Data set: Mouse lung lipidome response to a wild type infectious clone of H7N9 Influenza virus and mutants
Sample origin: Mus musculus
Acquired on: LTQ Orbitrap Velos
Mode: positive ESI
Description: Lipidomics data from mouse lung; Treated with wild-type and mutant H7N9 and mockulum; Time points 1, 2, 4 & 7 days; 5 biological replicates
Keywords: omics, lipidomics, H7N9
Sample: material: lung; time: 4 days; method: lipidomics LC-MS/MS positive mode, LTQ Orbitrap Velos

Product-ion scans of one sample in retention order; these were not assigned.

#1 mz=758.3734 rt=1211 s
  Ion m/z   rel_int
-------------------
 124.9991         3
 149.0440        10
 184.0722       100
 221.0827         5
 225.0419         4
 239.0933         3
 281.0500        10
 283.2614         7
 285.0108         2
 299.0600        11
 341.0163         6
 344.9739         2
 355.0672         5
 359.0261         9
 415.0347         5

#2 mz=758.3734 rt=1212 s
  Ion m/z   rel_int
-------------------
 184.0020        82
 208.0889         3
 280.9817        87
 282.1578         7
 283.2231        15
 341.0006        23
 355.1370         9
 415.0288         8
 429.1895        48
 493.1950         3
 502.0656         5
 503.1135       100
 504.0864         6
 546.3920         5
 567.3470         3
 573.5035        11
 574.5325         3
 617.5060         7
 660.5531        15
 671.4634         3
 673.3550         8
 678.6410         3
 682.5487         5
 695.7850         4
 697.5630         6
 698.5131        19
 699.6001        19
 700.4110         9
 708.4033         6
 713.6036         8
 715.0583         3
 722.3353         3
 725.0488         3
 739.6676         7
 740.5022        22
 741.5927        52

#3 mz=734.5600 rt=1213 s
  Ion m/z   rel_int
-------------------
 184.0166       100
 549.5467        11
 674.7852         3
 716.4961        12
 725.9067         3

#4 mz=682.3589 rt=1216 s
  Ion m/z   rel_int
-------------------
 393.0847         4
 525.1765        17
 581.2396       100
 637.3018        43

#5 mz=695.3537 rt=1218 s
  Ion m/z   rel_int
-------------------
 184.0462        25
 299.8385        14
 349.2692        14
 387.1344        29
 407.3794        20
 408.3325        17
 416.9325        18
 444.8209        12
 509.4608        17
 510.5023        40
 552.6594        16
 553.5701        16
 554.5463        16
 565.4669        18
 571.6646        18
 579.4302        12
 590.7712        15
 596.5468        29
 597.5468        44
 607.4248        23
 619.4537        16
 621.4375        68
 622.4055        80
 635.5219        60
 637.4197        61
 639.4964        17
 650.6116        26
 660.6241        21
 662.6711        18
 663.4366        13
 673.5076        12
 676.4580        40
 677.4545       100
 678.2971        39
 686.0318        25
 686.6462        77

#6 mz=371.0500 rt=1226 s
  Ion m/z   rel_int
-------------------
 106.1320         6
 129.0590        12
 146.9529         7
 195.0486        23
 203.0786         2
 236.9571         2
 241.1583        10
 257.2375         2
 259.0680        34
 269.0259         4
 294.9455        10
 309.2852         4
 311.0754        11
 313.1170         3
 325.2414         5
 326.2305         4
 328.9506       100
 329.7262         2
 352.2921         4
 353.1198        25
 354.2831         3
 355.1092        17

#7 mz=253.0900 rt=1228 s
  Ion m/z   rel_int
-------------------
  83.1096         3
  85.0711         2
 123.1376         5
 137.0701         4
 141.0436         6
 147.0801         2
 151.1433         3
 155.0622         4
 161.1250         5
 169.0102         4
 171.1258         3
 175.1043         2
 177.1966         3
 179.1048         4
 193.0616        19
 194.9704        43
 196.0370         2
 197.1999         5
 207.0787        18
 210.9150        60
 217.1343        21
 225.2083         2
 235.1203       100
 236.0596         9

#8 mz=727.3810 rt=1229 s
  Ion m/z   rel_int
-------------------
 118.1163         6
 130.0015         7
 142.9964         7
 144.9346         8
 147.9857         5
 158.9608         8
 184.0714        17
 189.0354         7
 213.8035         6
 219.1721        24
 334.0721         6
 369.1805        37
 482.4758         7
 557.2031        22
 607.5688         7
 613.2656        84
 628.0634         6
 629.2085         7
 660.4276         8
 669.3275       100

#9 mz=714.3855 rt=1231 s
  Ion m/z   rel_int
-------------------
 181.0251         4
 245.0926         2
 283.1079         5
 313.1184        11
 369.1810        55
 557.2037        32
 613.2659       100
 669.3283        96

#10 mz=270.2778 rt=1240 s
  Ion m/z   rel_int
-------------------
  93.0914         3
  95.0753         3
 109.1502         2
 111.1320         2
 123.0700         3
 143.1049         2
 156.0984         4
 158.1005        47
 163.1728         3
 166.1605         4
 181.2031         2
 184.9123         3
 192.1684         2
 197.1732         4
 206.9575         5
 209.1572         4
 211.0890         3
 212.0666         6
 213.0282         2
 214.1702         6
 217.1808         6
 220.1420         2
 224.1628         7
 225.1254         7
 226.0559         4
 228.1548         5
 229.1165         3
 234.1856        10
 235.1718        13
 241.1744         2
 242.1670         5
 252.1514       100
 253.1609        80
 253.8941         3
 261.2332         4

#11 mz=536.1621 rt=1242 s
  Ion m/z   rel_int
-------------------
 104.1066         8
 147.0651         5
 149.0442        58
 167.0547        12
 173.0799         4
 184.0725        15
 221.0833        13
 223.0625        10
 225.0424         4
 239.0937         6
 281.0500        84
 299.0606       100
 326.9638         7
 341.0165        13
 344.9749        25
 355.0685         3
 359.0269        15
 415.0349        46
 503.1062         3

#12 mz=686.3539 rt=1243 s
  Ion m/z   rel_int
-------------------
  95.0853         5
 106.9849         3
 124.9997         4
 144.9641         3
 146.9816         4
 149.0439        29
 151.0409         6
 167.0536         4
 184.0722       100
 207.0318         4
 218.0860         3
 218.8176         3
 221.0835        17
 223.0746         5
 225.0419        14
 227.0388         4
 239.0936        12
 283.0497         4
 285.0076        12
 287.0046         6
 299.0589         6
 341.0156        19
 342.0167         5
 343.0141        13
 355.0645         4
 357.0673         7
 359.0261        22
 360.0283        12
 361.0238        24
 402.9772         6
 420.0382         4
 581.5588         4

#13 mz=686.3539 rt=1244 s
  Ion m/z   rel_int
-------------------
 184.0518        11
 267.1206         3
 283.2145         3
 327.2529         3
 341.0818         5
 342.1478         3
 343.1952        10
 344.1921         3
 355.1571         8
 356.1395         6
 357.1549        10
 371.2026         5
 427.6624         3
 429.1199        30
 430.1596        30
 431.1526       100
 432.1130        11
 447.1780         5
 469.4722         3
 491.3882         3
 545.4510        13
 546.4211        13
 588.5944         3
 598.3505         3
 605.5251         3
 610.4714         2
 623.5417         4
 624.5160         4
 625.3998         3
 626.7848         3
 628.3304         3
 641.3553         6
 651.6339         3
 667.7137         3
 668.5439        27
 669.4500        83

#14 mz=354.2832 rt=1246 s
  Ion m/z   rel_int
-------------------
 103.0628       100
 151.1630         2
 175.0506        66
 309.2102         5
 319.2631         3
 336.3351        14
 337.2293        39

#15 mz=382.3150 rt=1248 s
  Ion m/z   rel_int
-------------------
 103.0616       100
 123.9660         2
 151.1651         3
 175.1248        58
 208.2554         2
 211.7923         2
 222.2600         3
 251.0398         3
 272.3325         7
 284.3218         3
 290.3236        13
 292.3068         3
 304.1908         2
 306.2886         4
 308.3836         3
 319.2871         3
 322.2290         4
 323.2657         3
 324.2034         3
 329.2983         2
 335.7480         3
 337.1792        32
 338.2991         7
 346.2770         8
 347.2878         6
 351.3604         2
 352.4291         4
 364.3464        63
 365.3122        16

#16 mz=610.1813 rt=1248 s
  Ion m/z   rel_int
-------------------
 149.0440        14
 167.0541         3
 184.0721        65
 185.0758        13
 221.0830        26
 225.0411         3
 239.0933        12
 266.9972         5
 281.0495        15
 285.0081        31
 299.0602        20
 344.9747         5
 355.0678       100
 400.9825        10
 415.0345        10
 418.9932         6

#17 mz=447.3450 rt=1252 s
  Ion m/z   rel_int
-------------------
  85.1073        22
 138.9956         3
 141.0164        69
 149.0213         9
 167.0873         3
 275.1727         3
 289.0949       100
 292.2192         3
 293.2573         7
 307.2318        47
 312.2338         2
 335.2794         3
 347.2028         2
 362.2688         3
 383.9523         4
 387.1335         5
 389.1056         4
 391.1603         4
 402.2333         6
 403.2700         2
 411.1514         2
 429.2838        24
 430.3361        13
 431.0835        77
 432.8357         4

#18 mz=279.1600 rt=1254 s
  Ion m/z   rel_int
-------------------
 148.9578        22
 151.1320         2
 167.0619         5
 181.0430         2
 195.1311         5
 205.0109       100
 205.9207         3
 219.2566         4
 221.1396         5
 233.1380         3
 237.1426         2
 243.1770         9
 251.1268         4
 261.1285        33
 262.1365         4

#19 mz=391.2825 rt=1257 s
  Ion m/z   rel_int
-------------------
 113.0308        35
 148.9392        97
 166.9638        16
 195.1334         7
 247.1331         2
 251.0290         4
 257.2024         3
 261.0852        24
 278.1852         2
 279.1083       100
 279.7241         6
 328.2119         2
 373.3014        11
 374.3036         2

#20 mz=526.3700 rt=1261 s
  Ion m/z   rel_int
-------------------
 104.1064        40
 105.1097        12
 124.9990         5
 184.0721       100
 185.0757        38
 186.0763        27
 199.1310         4
 283.2613         4
 343.3093         3
 470.1182         3
 508.3624         5
 526.3756         3

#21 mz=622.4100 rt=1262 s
  Ion m/z   rel_int
-------------------
 104.1065         3
 184.0723       100
 185.0970        30
 186.1008        11
 187.0928        11
 577.4194         6
 578.4189         8
 622.4028         3

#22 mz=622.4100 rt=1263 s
  Ion m/z   rel_int
-------------------
 184.0532        62
 481.4104        11
 562.4019         4
 563.4102         2
 576.5177         4
 577.4950        46
 578.4894       100
 579.5449         3
 604.3118         5

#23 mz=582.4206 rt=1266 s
  Ion m/z   rel_int
-------------------
 184.2000         2
 283.2861         3
 371.1992         2
 421.3349         2
 433.2774         5
 439.4919         2
 440.4781         3
 441.5050        12
 461.4981         3
 470.2256         3
 501.4967         8
 519.5092        20
 522.7742         3
 523.4642         6
 524.4015        56
 525.2319        19
 526.2731       100
 527.2952        10
 537.5315        15
 564.4258        22
 565.5508        14
 574.0135         3

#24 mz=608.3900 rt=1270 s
  Ion m/z   rel_int
-------------------
 184.0040       100
 323.1177         3
 467.4022        22
 505.3253         3
 506.4360         3
 518.4582         2
 545.4498         3
 548.4592         6
 549.4676         3
 550.4444         3
 563.5198         4
 572.4105         2
 590.3588        27
 591.4309        10
 599.4102         2

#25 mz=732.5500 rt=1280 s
  Ion m/z   rel_int
-------------------
 183.9815       100
 546.5468         2
 547.5639         3
 591.5573         2
 671.5610         2
 672.3660         3
 673.5254         5
 676.5741         3
 700.5756         3
 713.6930         3
 714.6011        16
 715.6173        11

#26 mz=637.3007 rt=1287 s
  Ion m/z   rel_int
-------------------
 147.1159         3
 184.0721         9
 239.0451         2
 337.0219        11
 393.0843        21
 469.1149         6
 525.1767        50
 581.2394       100
 637.3014         8

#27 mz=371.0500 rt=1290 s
  Ion m/z   rel_int
-------------------
 116.9675        15
 118.9830         2
 159.0140         3
 192.8964         2
 195.0349       100
 268.9485         8
 310.9953        10
 329.0059        11
 353.0418         4
 371.0528         7

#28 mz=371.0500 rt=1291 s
  Ion m/z   rel_int
-------------------
 106.0906         4
 128.9542        10
 146.9700         7
 194.9639        21
 203.0865         2
 237.0897         2
 241.1539         9
 259.1251        31
 287.0821         3
 294.9860        10
 309.3502         4
 311.1993         7
 313.2688         4
 325.2236         5
 326.2719         3
 328.9934       100
 330.0268         3
 352.4114        11
 353.1345        24
 354.3745         6
 355.0966        17

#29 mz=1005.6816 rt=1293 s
  Ion m/z   rel_int
-------------------
 337.0183        17
 363.1711        29
 409.7357        16
 524.3141        16
 543.3038        18
 546.4327       100
 553.2876        34
 565.1215        21
 593.5251        26
 605.6266        19
 609.4917        32
 627.3787        34
 633.4531        15
 649.4530        14
 656.3564        27
 678.8795        18
 761.3794        18
 784.2878        40
 804.3888        26
 817.7979        36
 871.6840        30
 901.4799        56
 902.6191        15
 907.4280        17
 908.4924        22
 911.7450        19
 918.6592        55
 920.6453        50
 923.3300        26
 933.2294        15
 947.9199        22
 962.4764        16
 973.9535        23
 978.6295        15
 986.9501        49
 987.6667        24

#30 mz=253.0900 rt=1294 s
  Ion m/z   rel_int
-------------------
 109.1087         4
 118.9509         2
 121.0809         3
 123.0813         3
 137.1793         4
 139.1436         3
 147.1191         2
 151.1332         2
 157.1489         2
 169.0774         7
 175.0746         3
 177.1205         8
 183.1814         3
 189.0481         2
 193.0358         8
 194.9675        48
 197.1538         6
 199.1048         2
 207.2051         9
 210.9585        59
 217.2574        11
 225.1541         6
 235.1371       100
 236.1763         3

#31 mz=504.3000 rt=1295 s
  Ion m/z   rel_int
-------------------
 443.2855       100
 444.4247         2
 459.3433         3
 461.2747        87
 486.3338        20
 487.3310         6

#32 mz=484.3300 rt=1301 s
  Ion m/z   rel_int
-------------------
  95.0853         3
 100.1118         8
 101.0588         3
 104.1070         4
 109.0998         3
 123.1148         3
 125.0957         3
 155.0090         3
 171.1012         4
 178.9403         2
 183.9140         2
 184.0723         3
 189.1139         3
 261.0134         3
 308.3002         2
 327.9175         2
 341.3036        26
 342.3067        18
 343.3096       100
 383.1396         5
 428.1809         5

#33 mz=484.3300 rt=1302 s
  Ion m/z   rel_int
-------------------
 341.2944         5
 342.3271         5
 343.3091        19
 421.3436         9
 423.3631         2
 439.3484        11
 464.3298         4
 465.5180         2
 466.3574       100
 467.3806         4

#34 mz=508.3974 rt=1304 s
  Ion m/z   rel_int
-------------------
 305.2478         3
 307.1454        22
 367.3755        14
 421.3846         3
 445.3110       100
 448.3061         5
 449.2702         4
 463.3167        31
 490.3024         8
 508.4044        14

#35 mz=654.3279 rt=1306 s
  Ion m/z   rel_int
-------------------
 283.3195        14
 327.1685         3
 365.3515         3
 367.7690         2
 369.3983         3
 375.2487         3
 387.1085         2
 397.7846         3
 408.2319         2
 469.4420        15
 513.5588         3
 537.7612         2
 546.4998        11
 548.5090         3
 549.7758         4
 551.1868         4
 556.5321         3
 567.2960         5
 573.5859        12
 575.5368         6
 578.4610         2
 580.5920         4
 591.4756        20
 593.3059         3
 594.4212         4
 595.4058         2
 596.4720         9
 598.2738         3
 608.8712         3
 609.5556        13
 611.3547         2
 619.3299         5
 636.4504        23
 637.3746       100
 638.3423         4
 645.0234         3

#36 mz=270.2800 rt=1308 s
  Ion m/z   rel_int
-------------------
 104.1432         4
 109.1460         3
 109.9878         2
 123.1250         2
 128.1203         3
 139.0647         2
 144.0786         5
 158.1587        34
 172.0653         2
 175.1454         3
 184.1903         5
 192.1369         3
 193.1927         2
 195.1541         6
 206.9973         3
 210.1986         5
 212.1848         4
 217.2056         3
 221.2010         2
 225.2516         6
 228.2539        10
 234.2850        12
 235.2519        11
 240.0251         3
 242.2661         3
 243.2038         2
 252.2387       100
 253.2341        67
 261.2905        17

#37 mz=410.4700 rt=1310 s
  Ion m/z   rel_int
-------------------
  97.1251         5
  99.1328         2
 123.1152         4
 141.1658         3
 217.0378       100
 278.3387         3
 313.3166         2
 332.0965         2
 336.3448         3
 347.2697         6
 350.4016         8
 365.2789        16
 369.1703         6
 374.3687         5
 375.4280         4
 392.2686        45
 393.2213        18
 400.8892         2

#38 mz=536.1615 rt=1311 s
  Ion m/z   rel_int
-------------------
 100.1117         4
 104.1065         4
 147.0649         4
 149.0440        58
 167.0543        12
 184.0723         7
 221.0830        11
 223.0623        10
 225.0418         3
 239.0933         6
 281.0496        78
 299.0601       100
 326.9638         7
 341.0161        10
 344.9742        25
 355.0680         2
 359.0266        15
 395.3129         2
 415.0343        40

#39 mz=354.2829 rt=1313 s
  Ion m/z   rel_int
-------------------
 103.0252       100
 175.0123        75
 267.0124         2
 295.1660        11
 296.1449         3
 309.2911         5
 313.2158         5
 319.3268         2
 336.2809        13
 337.1891        41

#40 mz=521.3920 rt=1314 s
  Ion m/z   rel_int
-------------------
 184.0750        16
 195.0768        13
 267.1380         5
 281.0822         8
 283.2606         5
 309.2769         8
 327.2954         7
 339.1884         5
 393.2564         6
 419.4156         5
 422.4637         5
 423.3917         7
 433.3886         8
 434.2771         5
 440.3890         9
 445.4615         9
 447.3962        13
 457.2847         5
 458.4633        21
 459.3569         8
 460.3338        11
 461.3554        25
 462.3188        16
 463.3525        20
 464.4434         8
 465.3028         5
 475.5197        18
 476.4163        53
 478.3496         7
 479.2016         7
 485.3451        11
 486.5009         7
 502.7051        11
 503.4539       100
 504.4581        67
 505.3226        15
